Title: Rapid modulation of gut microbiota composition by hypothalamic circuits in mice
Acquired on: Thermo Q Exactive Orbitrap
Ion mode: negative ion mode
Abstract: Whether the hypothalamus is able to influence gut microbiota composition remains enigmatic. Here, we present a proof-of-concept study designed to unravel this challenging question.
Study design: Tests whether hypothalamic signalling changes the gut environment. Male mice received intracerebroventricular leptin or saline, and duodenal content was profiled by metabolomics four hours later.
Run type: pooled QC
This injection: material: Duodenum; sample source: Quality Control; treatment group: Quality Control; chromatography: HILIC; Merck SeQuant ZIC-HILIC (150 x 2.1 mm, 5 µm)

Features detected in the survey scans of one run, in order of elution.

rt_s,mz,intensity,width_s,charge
583,314.172,2.8e5,13,-
583,90.982,2.5e5,32,-
583,169.052,1.7e5,70,-
583,296.120,1.7e5,19,-
583,350.149,1.4e5,19,-
583,429.235,1.2e5,13,-
583,96.010,9.2e4,57,-
583,126.021,5.6e4,29,-
583,121.006,5.5e4,38,-
587,278.114,8.6e5,10,-
587,219.081,8.1e5,19,-
587,253.096,8.0e5,13,-
587,187.862,7.5e5,16,-
587,259.816,7.4e5,29,-
587,287.080,4.9e5,16,-
587,545.293,4.8e5,10,-
587,463.187,4.2e5,13,-
587,189.859,3.7e5,19,-
587,512.268,3.7e5,29,-
587,470.262,3.4e5,13,-
587,275.054,3.4e5,61,-
587,359.194,3.2e5,45,-
587,395.170,3.1e5,19,-
587,218.026,2.7e5,10,-
587,368.160,2.4e5,16,-
587,456.246,1.8e5,13,-
587,165.838,1.4e5,23,-
587,277.119,1.3e5,13,-
587,160.850,1.3e5,19,-
587,182.996,1.2e5,32,-
587,229.006,1.1e5,13,-
587,397.168,1.1e5,16,-
587,118.006,6.6e4,22,-
587,486.257,6.6e4,51,-
587,152.987,5.9e4,51,-
587,116.930,4.7e4,26,-
590,330.167,6.0e5,32,1
590,292.130,4.0e5,10,-
590,341.183,2.6e5,19,-
590,474.257,1.1e5,25,-
